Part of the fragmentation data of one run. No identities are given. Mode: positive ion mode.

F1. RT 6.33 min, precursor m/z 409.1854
Major (>10%) at m/z 215.1066, 229.1220, 243.1380, 271.1328, 285.1483, 299.1276, 303.1593, 313.1435, 317.1378, 331.1171, 331.1532, 345.1683, 349.1626, 359.1481, 373.1634, 377.1578, 391.1742, 409.1838.

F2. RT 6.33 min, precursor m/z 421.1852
Major (>10%) at m/z 135.0805, 241.1222, 255.1373, 269.1162, 283.1329, 297.1482, 315.1218, 315.1586, 325.1433, 329.1380, 343.1533, 357.1697, 361.1630, 371.1492, 375.1797, 389.1584, 403.1740, 421.1842.

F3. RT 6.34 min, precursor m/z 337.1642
Major (>10%) at m/z 189.0909, 203.1065, 213.1271, 217.0859, 217.1222, 231.1015, 231.1376, 241.1221, 245.1172, 259.1328, 273.1483, 277.1067, 277.1429, 291.1585, 301.1434, 305.1360, 319.1534, 337.1632.

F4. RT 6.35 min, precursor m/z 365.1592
Major (>10%) at m/z 199.1117, 203.1065, 217.1222, 227.1065, 231.1016, 241.1221, 245.1173, 259.1326, 273.1119, 287.1276, 287.1637, 305.1380, 315.1224, 319.1534, 333.1317, 347.1480, 347.1845, 365.1572.

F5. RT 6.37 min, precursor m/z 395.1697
Major (>10%) at m/z 201.0910, 215.1067, 229.1222, 243.1015, 257.1171, 271.1329, 275.1281, 285.1121, 289.1435, 299.1273, 303.1220, 317.1380, 331.1531, 335.1478, 345.1332, 363.1432, 377.1577, 395.1668.

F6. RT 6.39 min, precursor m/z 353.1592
Major (>10%) at m/z 173.0961, 187.1116, 201.0909, 215.1066, 219.1016, 229.1221, 233.1171, 243.1016, 247.1327, 257.1170, 261.1121, 275.1276, 293.1377, 303.1227, 307.1535, 321.1322, 335.1482, 353.1576.

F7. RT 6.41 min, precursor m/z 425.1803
Major (>10%) at m/z 59.0499, 173.0960, 201.0910, 215.1066, 227.1066, 241.1225, 245.1175, 269.1169, 273.1124, 287.1277, 301.1437, 315.1223, 319.1528, 329.1382, 333.1328, 347.1486, 365.1577, 375.1436.

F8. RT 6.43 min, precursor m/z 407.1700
Major (>10%) at m/z 227.1066, 241.1222, 269.1170, 283.1326, 287.1273, 297.1118, 301.1433, 315.1219, 329.1377, 329.1746, 343.1533, 347.1477, 357.1330, 361.1635, 375.1424, 389.1586, 389.1951, 407.1682.

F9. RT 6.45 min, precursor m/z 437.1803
Major (>10%) at m/z 107.0858, 257.1168, 271.1330, 299.1274, 313.1432, 327.1225, 327.1595, 331.1528, 341.1389, 341.1739, 345.1334, 359.1487, 377.1581, 387.1433, 405.1529, 419.1679, 419.2046, 437.1785.

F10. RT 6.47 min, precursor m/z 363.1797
Major (>10%) at m/z 229.1223, 243.1016, 243.1379, 257.1171, 257.1534, 271.1327, 285.1122, 285.1483, 299.1643, 303.1230, 303.1589, 313.1436, 317.1382, 317.1744, 331.1161, 331.1534, 345.1691, 363.1783.

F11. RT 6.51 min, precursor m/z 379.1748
Major (>10%) at m/z 213.1273, 227.1064, 241.1220, 245.1171, 255.1379, 259.1327, 273.1483, 283.1325, 287.1274, 301.1432, 315.1589, 319.1536, 329.1381, 333.1691, 343.1534, 347.1482, 361.1635, 379.1729.

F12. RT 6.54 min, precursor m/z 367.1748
Major (>10%) at m/z 187.1118, 215.1067, 229.1222, 233.1172, 243.1378, 247.0963, 247.1328, 257.1169, 271.1327, 275.1275, 289.1433, 307.1171, 307.1538, 317.1379, 321.1686, 335.1480, 349.1630, 367.1737.

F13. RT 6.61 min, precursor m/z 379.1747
Major (>10%) at m/z 199.1117, 213.1271, 241.1223, 255.1380, 259.1329, 269.1169, 273.1485, 283.1327, 287.1278, 301.1433, 315.1587, 319.1538, 329.1380, 333.1689, 347.1480, 361.1634, 361.1992, 379.1728.

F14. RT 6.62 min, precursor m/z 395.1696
Major (>10%) at m/z 215.1063, 229.1221, 243.1377, 257.1169, 271.1324, 275.1275, 285.1126, 289.1432, 303.1228, 317.1380, 317.1750, 331.1527, 335.1483, 345.1334, 345.1689, 363.1427, 377.1572, 395.1668.

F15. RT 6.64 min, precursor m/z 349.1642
Major (>10%) at m/z 187.1118, 201.0910, 215.1066, 229.1221, 243.1015, 243.1379, 257.1170, 257.1532, 271.1327, 285.1484, 289.1073, 289.1431, 299.1274, 303.1588, 317.1378, 331.1536, 331.1895, 349.1624.

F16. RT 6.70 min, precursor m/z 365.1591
Major (>10%) at m/z 173.0959, 227.1063, 231.1015, 241.1221, 245.1169, 259.1330, 259.1690, 273.1118, 277.1797, 287.1275, 287.1638, 301.1794, 305.1378, 319.1528, 333.1323, 347.1481, 347.1844, 365.1569.

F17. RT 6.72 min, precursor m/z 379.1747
Major (>10%) at m/z 171.1167, 227.1065, 231.1379, 241.1222, 245.1171, 255.1377, 259.1330, 273.1483, 283.1325, 287.1273, 301.1432, 315.1589, 319.1533, 329.1378, 333.1689, 347.1472, 361.1634, 379.1729.

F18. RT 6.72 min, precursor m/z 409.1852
Major (>10%) at m/z 229.1220, 253.1219, 257.1171, 271.1326, 285.1119, 285.1478, 289.1430, 299.1276, 303.1588, 313.1428, 317.1382, 331.1534, 345.1686, 349.1626, 359.1483, 377.1582, 391.1737, 409.1837.

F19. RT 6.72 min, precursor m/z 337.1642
Major (>10%) at m/z 171.1167, 189.1272, 199.1116, 217.0858, 217.1221, 231.1377, 235.1326, 245.1170, 245.1533, 259.1327, 273.1486, 277.1067, 277.1432, 287.1273, 291.1588, 305.1378, 319.1537, 337.1632.

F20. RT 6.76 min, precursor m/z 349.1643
Major (>10%) at m/z 201.1273, 211.1117, 215.1065, 225.1273, 229.1221, 243.1377, 257.1169, 257.1535, 271.1328, 275.1275, 285.1484, 289.1073, 289.1432, 303.1588, 317.1380, 331.1540, 331.1898, 349.1628.

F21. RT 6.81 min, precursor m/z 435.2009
Major (>10%) at m/z 227.1059, 255.1379, 283.1326, 297.1482, 325.1428, 329.1388, 329.1746, 339.1586, 343.1542, 357.1336, 357.1689, 371.1474, 375.1791, 385.1644, 403.1364, 403.1748, 417.1902, 435.1990.

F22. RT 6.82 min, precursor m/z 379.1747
Major (>10%) at m/z 217.1221, 227.1062, 241.1220, 255.1378, 259.1329, 269.1170, 273.1488, 283.1324, 287.1272, 301.1431, 315.1588, 319.1536, 329.1375, 333.1695, 343.1544, 347.1477, 361.1641, 379.1728.

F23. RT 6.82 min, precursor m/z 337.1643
Major (>10%) at m/z 151.0753, 189.0909, 189.1273, 199.1117, 203.1065, 217.0858, 217.1222, 231.1379, 235.1327, 245.1171, 259.1326, 273.1484, 277.1431, 287.1277, 291.1589, 305.1379, 319.1537, 337.1626.

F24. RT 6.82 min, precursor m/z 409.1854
Major (>10%) at m/z 243.1015, 243.1380, 253.1222, 257.1173, 271.1328, 285.1485, 299.1275, 303.1222, 303.1588, 313.1430, 317.1382, 331.1537, 345.1689, 349.1625, 359.1488, 377.1579, 391.1720, 409.1841.

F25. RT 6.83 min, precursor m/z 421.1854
Major (>10%) at m/z 241.1220, 255.1378, 269.1166, 283.1327, 297.1483, 311.1277, 315.1588, 325.1432, 329.1378, 329.1739, 343.1533, 361.1644, 371.1485, 375.1797, 389.1584, 403.1743, 403.2096, 421.1837.

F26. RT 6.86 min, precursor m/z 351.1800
Major (>10%) at m/z 227.1427, 231.1015, 231.1376, 245.1173, 245.1533, 255.1375, 259.1327, 273.1120, 273.1483, 287.1641, 291.1217, 291.1582, 301.1430, 305.1736, 315.1589, 319.1539, 333.1690, 351.1778.

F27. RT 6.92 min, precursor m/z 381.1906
Major (>10%) at m/z 215.1066, 229.1223, 243.1016, 243.1379, 257.1536, 261.1485, 271.1328, 285.1483, 289.1069, 303.1228, 303.1588, 321.1327, 321.1685, 331.1537, 349.1275, 349.1635, 363.1785, 381.1870.

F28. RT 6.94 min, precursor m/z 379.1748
Major (>10%) at m/z 213.1272, 227.1065, 241.1219, 255.1379, 259.1328, 269.1170, 273.1484, 283.1326, 287.1275, 301.1432, 315.1591, 319.1537, 329.1379, 333.1692, 347.1487, 361.1642, 361.2000, 379.1727.

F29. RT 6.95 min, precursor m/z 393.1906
Major (>10%) at m/z 241.1223, 255.1377, 269.1534, 273.1487, 283.1326, 287.1280, 297.1478, 301.1431, 315.1223, 315.1589, 329.1745, 333.1332, 333.1693, 343.1536, 347.1836, 361.1636, 375.1793, 393.1891.

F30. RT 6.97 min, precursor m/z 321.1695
Major (>10%) at m/z 173.0961, 173.1325, 187.1117, 201.0909, 201.1274, 215.1066, 229.0859, 229.1223, 243.1016, 243.1378, 257.1536, 261.1123, 261.1485, 275.1641, 289.1065, 289.1428, 303.1589, 321.1678.

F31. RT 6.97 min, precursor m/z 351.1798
Major (>10%) at m/z 203.1065, 213.1272, 217.1223, 231.1014, 245.1173, 245.1535, 259.0961, 259.1330, 273.1122, 273.1486, 287.1638, 291.1225, 291.1588, 301.1435, 305.1743, 319.1533, 333.1692, 351.1789.

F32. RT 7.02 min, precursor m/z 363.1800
Major (>10%) at m/z 67.9069, 107.0858, 215.1066, 229.1221, 243.1015, 243.1376, 257.1170, 257.1534, 271.1325, 285.1483, 299.1640, 303.1223, 303.1587, 313.1433, 317.1744, 331.1534, 345.1691, 363.1783.

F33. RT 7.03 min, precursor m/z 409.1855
Major (>10%) at m/z 101.0601, 109.0650, 119.0857, 229.1220, 257.1167, 271.1329, 285.1485, 289.1430, 299.1276, 303.1588, 317.1378, 331.1531, 349.1620, 359.1484, 363.1775, 377.1582, 391.1728, 409.1821.

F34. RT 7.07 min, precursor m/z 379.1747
Major (>10%) at m/z 119.0856, 213.1272, 227.1064, 241.1222, 255.1374, 259.1329, 273.1482, 287.1275, 287.1641, 301.1431, 315.1584, 319.1533, 329.1379, 333.1694, 347.1483, 361.1636, 361.1981, 379.1727.

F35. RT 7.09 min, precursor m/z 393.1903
Major (>10%) at m/z 213.0909, 213.1273, 215.1063, 227.1066, 241.1220, 255.1376, 273.1482, 287.1644, 297.1479, 301.1433, 315.1230, 315.1586, 333.1328, 333.1686, 343.1533, 361.1634, 375.1788, 393.1885.

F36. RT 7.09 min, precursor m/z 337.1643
Major (>10%) at m/z 171.1166, 189.0908, 203.1063, 217.1222, 227.1064, 231.1013, 231.1378, 241.1221, 245.1171, 259.1328, 273.1483, 277.1436, 287.1277, 291.1586, 305.1375, 319.1531, 319.1898, 337.1623.

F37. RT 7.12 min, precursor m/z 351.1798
Major (>10%) at m/z 203.1066, 217.1220, 231.1014, 231.1378, 241.1224, 245.1172, 245.1533, 259.1328, 273.1122, 273.1484, 287.1638, 291.1225, 291.1584, 301.1435, 305.1743, 319.1537, 333.1688, 351.1786.

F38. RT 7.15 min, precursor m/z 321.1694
Major (>10%) at m/z 119.0858, 159.1168, 173.0962, 187.1118, 201.0910, 201.1273, 215.1067, 229.1224, 243.1017, 243.1379, 247.1330, 257.1535, 261.1122, 261.1485, 275.1641, 289.1430, 303.1588, 321.1679.

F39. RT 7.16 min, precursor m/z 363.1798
Major (>10%) at m/z 215.1067, 225.1271, 229.1223, 243.1017, 243.1379, 257.1171, 257.1534, 271.1326, 271.1693, 285.1484, 299.1643, 303.1227, 303.1587, 313.1434, 317.1746, 331.1541, 345.1691, 363.1784.

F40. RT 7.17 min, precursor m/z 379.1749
Major (>10%) at m/z 217.1222, 227.1066, 241.1221, 255.1377, 259.1328, 269.1168, 273.1482, 283.1325, 287.1274, 301.1433, 301.1799, 319.1536, 329.1383, 333.1690, 347.1482, 361.1642, 361.2000, 379.1727.

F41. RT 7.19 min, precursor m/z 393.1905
Major (>10%) at m/z 241.1219, 255.1378, 269.1535, 273.1481, 287.1278, 287.1641, 301.1436, 315.1223, 315.1586, 329.1740, 333.1321, 333.1689, 343.1536, 347.1842, 361.1284, 361.1638, 375.1794, 393.1886.

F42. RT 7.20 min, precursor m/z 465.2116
Major (>10%) at m/z 95.0860, 107.0859, 109.0651, 121.1014, 123.0806, 241.1220, 281.1532, 309.1487, 327.1581, 337.1437, 355.1529, 369.1691, 373.1641, 387.1803, 415.1752, 433.1856, 447.2010, 465.2095.

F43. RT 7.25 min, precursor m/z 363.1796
Major (>10%) at m/z 211.1117, 225.1273, 229.1221, 243.1378, 257.1172, 257.1535, 267.1376, 271.1324, 285.1483, 289.1431, 299.1638, 303.1592, 313.1431, 317.1743, 327.1586, 331.1532, 345.1693, 363.1783.

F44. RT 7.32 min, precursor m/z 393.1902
Major (>10%) at m/z 227.1064, 241.1220, 255.1376, 259.1330, 269.1534, 273.1118, 273.1486, 283.1324, 287.1639, 297.1485, 301.1432, 315.1590, 333.1690, 343.1539, 347.1841, 361.1639, 375.1789, 393.1890.

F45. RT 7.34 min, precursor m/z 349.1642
Major (>10%) at m/z 159.1167, 187.1116, 215.1066, 225.1272, 229.1222, 243.1378, 257.1533, 271.1329, 271.1693, 285.1486, 289.1432, 299.1279, 303.1591, 317.1380, 317.1748, 331.1536, 331.1898, 349.1629.

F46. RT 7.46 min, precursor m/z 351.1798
Major (>10%) at m/z 121.1014, 213.1273, 217.1222, 231.1010, 231.1377, 241.1220, 245.1171, 245.1533, 255.1378, 259.1329, 273.1483, 287.1642, 291.1593, 301.1434, 305.1743, 319.1539, 333.1689, 351.1779.

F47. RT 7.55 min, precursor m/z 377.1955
Major (>10%) at m/z 239.1063, 243.1378, 257.1172, 271.1330, 271.1693, 281.1531, 285.1485, 299.1275, 299.1638, 303.1587, 317.1380, 317.1744, 327.1588, 331.1893, 345.1328, 345.1690, 359.1846, 377.1945.

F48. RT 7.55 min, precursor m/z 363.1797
Major (>10%) at m/z 157.1012, 187.1116, 215.1063, 225.1273, 229.1224, 243.1379, 257.1534, 271.1327, 285.1483, 289.1430, 299.1639, 303.1226, 303.1588, 313.1433, 317.1743, 331.1537, 345.1693, 363.1782.

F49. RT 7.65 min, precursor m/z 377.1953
Major (>10%) at m/z 171.1167, 243.1379, 257.1173, 257.1536, 271.1327, 271.1692, 285.1483, 299.1279, 299.1640, 303.1591, 317.1382, 317.1749, 327.1588, 331.1897, 345.1334, 345.1693, 359.1847, 377.1945.

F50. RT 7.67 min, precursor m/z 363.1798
Major (>10%) at m/z 107.0859, 197.1323, 225.1275, 229.1223, 243.1379, 257.1534, 267.1379, 271.1329, 271.1691, 285.1484, 299.1642, 303.1589, 313.1433, 317.1742, 331.1537, 345.1692, 345.2048, 363.1783.

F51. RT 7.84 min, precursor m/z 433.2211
Major (>10%) at m/z 95.0858, 119.0857, 121.1013, 133.1014, 145.1012, 323.1640, 327.1591, 337.1796, 341.1740, 355.1534, 355.1899, 373.1632, 373.2001, 383.1853, 401.1581, 415.1744, 415.2093, 433.2198.

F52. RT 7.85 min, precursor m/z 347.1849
Major (>10%) at m/z 119.0857, 157.1011, 171.1167, 227.1065, 227.1429, 241.1221, 241.1586, 248.1362, 255.1377, 269.1534, 280.1622, 283.1690, 287.1277, 287.1640, 301.1797, 315.1587, 329.1744, 347.1838.

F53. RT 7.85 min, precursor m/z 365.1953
Major (>10%) at m/z 213.0910, 217.1222, 227.1065, 231.1015, 231.1379, 245.1171, 259.1328, 269.1536, 273.1484, 287.1281, 287.1640, 305.1373, 305.1737, 315.1587, 333.1321, 333.1690, 347.1839, 365.1934.

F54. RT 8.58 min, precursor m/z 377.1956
Major (>10%) at m/z 81.0704, 95.0860, 119.0857, 123.0807, 157.1011, 229.1221, 239.1429, 257.1537, 267.1377, 271.1690, 285.1484, 299.1643, 303.1586, 317.1740, 327.1591, 345.1695, 359.1844, 377.1938.

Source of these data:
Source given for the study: environmental samples
Preparation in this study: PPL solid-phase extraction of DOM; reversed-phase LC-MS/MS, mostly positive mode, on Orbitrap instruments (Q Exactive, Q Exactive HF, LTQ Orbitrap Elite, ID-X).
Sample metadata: extract: PPL solid-phase extraction; method: laboratory 9; material: marine dissolved organic matter, PPL extract
Data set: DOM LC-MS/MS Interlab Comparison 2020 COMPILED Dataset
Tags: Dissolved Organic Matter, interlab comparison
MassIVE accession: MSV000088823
